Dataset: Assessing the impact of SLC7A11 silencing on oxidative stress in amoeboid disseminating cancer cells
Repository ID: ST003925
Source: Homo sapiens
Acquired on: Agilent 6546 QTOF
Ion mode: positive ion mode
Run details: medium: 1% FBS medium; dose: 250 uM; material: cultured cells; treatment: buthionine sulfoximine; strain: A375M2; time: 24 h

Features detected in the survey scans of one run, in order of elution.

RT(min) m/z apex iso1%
8.86 987.905 1.3e4 -
8.86 823.257 1.2e4 82
8.86 134.059 1.2e4 -
8.86 617.946 1.1e4 -
8.86 848.924 1.0e4 84
8.86 706.652 9.7e3 -
8.86 113.070 9.0e3 -
8.86 988.707 8.9e3 -
8.86 852.749 8.9e3 90
8.86 618.198 8.6e3 -
8.86 490.987 8.4e3 -
8.86 728.078 7.6e3 -
8.86 215.101 7.4e3 -
8.86 829.913 6.6e3 -
8.86 346.220 5.8e3 -
8.88 438.196 3.8e4 19
8.88 618.071 1.0e4 -
8.88 133.075 1.0e4 -
8.88 293.189 6.6e3 -
8.90 249.156 3.8e4 14
8.90 227.174 1.6e4 -
8.90 504.346 5.9e3 55
8.93 553.331 3.3e4 31
8.93 434.778 2.2e4 57
8.93 339.153 2.0e4 -
8.93 325.185 1.9e4 -
8.93 122.071 1.6e4 -
8.93 183.112 1.5e4 -
8.93 110.059 1.5e4 -
8.93 379.232 1.4e4 -
8.93 869.927 6.3e3 -
8.95 844.431 2.8e4 57
8.95 724.087 2.5e4 -
8.95 723.943 2.5e4 -
8.95 844.266 2.1e4 126
8.95 724.231 1.8e4 -
8.95 723.800 1.7e4 -
8.95 868.547 1.6e4 68
8.95 1013.114 1.5e4 -
8.95 724.372 1.3e4 -
8.95 124.075 1.3e4 -
8.95 629.397 1.1e4 -
8.95 365.176 1.0e4 -
8.95 541.345 8.3e3 -
8.95 844.106 8.0e3 -
8.95 845.099 8.0e3 -
8.95 319.135 7.9e3 -
8.95 155.117 7.7e3 -
8.95 1013.719 7.6e3 -
8.95 258.880 7.1e3 -
8.95 633.453 6.6e3 -
8.95 724.517 6.5e3 -
8.96 283.173 2.0e4 -
8.96 844.766 1.9e4 -
8.96 1013.316 1.3e4 -
8.96 1013.518 1.2e4 -
8.98 321.129 2.5e4 -
8.98 275.158 2.1e4 -
8.98 229.153 1.4e4 -
8.98 202.106 1.3e4 -
8.98 1012.916 1.2e4 34
9.00 461.958 1.5e4 -
9.00 591.915 1.4e4 -
9.00 398.873 1.2e4 -
9.00 310.019 1.2e4 -
9.00 475.970 9.3e3 -
9.00 420.855 8.5e3 -
9.00 425.989 8.2e3 -
9.00 264.897 6.6e3 -
9.00 404.006 6.3e3 -
9.01 353.979 4.3e4 -
9.01 358.002 4.0e4 -
9.01 284.009 3.6e4 23
9.01 337.135 3.5e4 17
9.01 135.970 2.8e4 -
9.01 164.001 2.0e4 -
9.01 569.932 1.8e4 -
9.01 276.020 1.7e4 -
9.01 258.004 1.2e4 -
9.01 387.962 9.9e3 -
9.01 124.060 9.6e3 -
9.01 533.964 9.1e3 -
9.01 297.140 9.1e3 -
9.01 124.998 8.6e3 -
9.01 399.989 8.6e3 -
9.01 597.038 8.5e3 -
9.01 122.027 7.8e3 -
9.01 125.994 7.2e3 -
9.01 141.039 6.6e3 -
9.01 214.015 6.4e3 -
9.01 572.855 5.9e3 -
9.03 372.993 3.0e4 28
9.03 742.972 1.9e4 25
9.03 585.900 1.1e4 21
9.03 375.983 8.2e3 -
9.03 136.006 6.9e3 -
9.03 530.066 6.5e3 -
9.03 169.566 5.9e3 -
9.05 170.059 3.7e4 14
9.05 547.953 3.7e4 15
9.05 400.111 2.8e4 17
9.05 130.064 2.8e4 -
9.05 196.036 2.7e4 14
9.05 562.090 2.1e4 29
9.05 541.211 1.6e4 46
9.05 557.188 1.1e4 -
9.05 117.069 1.1e4 -
9.05 374.913 1.1e4 -
9.05 576.078 1.0e4 -
9.05 189.082 9.1e3 -
9.05 179.050 8.4e3 -
9.05 771.099 7.5e3 -
9.05 141.056 7.4e3 -
9.05 409.183 7.2e3 -
9.05 598.053 6.3e3 -
9.06 120.011 1.3e4 -
9.06 726.995 9.7e3 29
9.06 761.862 8.3e3 -
9.06 160.075 8.1e3 -
9.06 755.121 8.0e3 -
9.06 385.138 7.5e3 -
9.06 312.037 7.3e3 -
9.06 116.049 7.2e3 -
9.06 747.875 5.9e3 -
9.08 515.074 3.8e4 21
9.08 529.063 3.5e4 -
9.08 140.070 3.0e4 8
9.08 152.055 2.1e4 -
9.08 169.065 1.9e4 -
9.08 450.133 1.6e4 -
9.08 212.075 1.5e4 -
9.08 571.912 1.4e4 -
9.08 115.027 1.4e4 -
9.08 164.088 1.3e4 -
9.08 357.014 1.3e4 -
9.08 198.060 1.3e4 -
9.08 152.037 1.2e4 -
9.08 338.002 1.2e4 -
9.08 200.020 6.8e3 -
9.10 360.165 4.1e4 20
9.10 428.152 4.0e4 22
9.10 109.013 2.9e4 -
9.10 383.128 2.2e4 -
9.10 127.065 1.6e4 12
9.10 122.044 1.4e4 -
9.10 100.027 1.3e4 -
9.10 166.017 1.2e4 -
9.10 389.176 1.1e4 26
9.10 150.039 1.1e4 -
9.10 453.989 9.4e3 -
9.10 276.521 6.9e3 49
9.10 353.100 6.8e3 -
9.11 242.916 1.8e4 -
9.11 377.995 1.7e4 34
9.11 551.044 1.4e4 23
9.11 461.958 1.2e4 -
9.11 613.015 1.1e4 -
9.11 310.019 1.1e4 -
9.11 234.110 8.7e3 -
9.11 475.970 8.2e3 -
9.11 246.025 8.0e3 -
9.11 409.942 6.9e3 -
9.11 138.022 6.6e3 -
9.11 613.898 6.5e3 -
9.11 259.073 6.0e3 -
9.13 474.170 1.3e4 -
9.13 459.964 7.8e3 -
9.13 865.105 7.0e3 95
9.13 1038.325 6.1e3 -
9.15 252.864 9.2e3 -
9.15 216.121 7.2e3 -
9.15 741.807 6.2e3 -
9.15 865.602 6.0e3 -
9.15 455.942 5.9e3 -
9.18 438.196 1.3e4 22
9.18 213.068 7.3e3 -
9.20 495.149 1.6e4 24
9.20 422.175 1.1e4 -
9.20 158.095 8.6e3 -
9.21 143.081 4.4e4 -
9.21 281.079 3.7e4 14
9.21 357.070 2.5e4 20
9.21 438.153 2.4e4 27
9.21 443.054 2.4e4 18
9.21 523.205 2.2e4 -
9.21 141.065 2.2e4 -
9.21 479.023 2.1e4 18
9.21 124.075 1.9e4 -
9.21 144.101 1.8e4 -
9.21 633.005 1.7e4 21
9.21 551.203 1.4e4 -
9.21 441.064 1.3e4 29
9.21 231.119 1.3e4 -
9.21 311.107 1.2e4 -
9.21 654.984 1.2e4 -
9.21 699.167 1.2e4 -
9.21 721.148 1.2e4 -
9.21 507.230 1.1e4 -
9.21 169.096 1.1e4 -
9.21 101.070 1.1e4 -
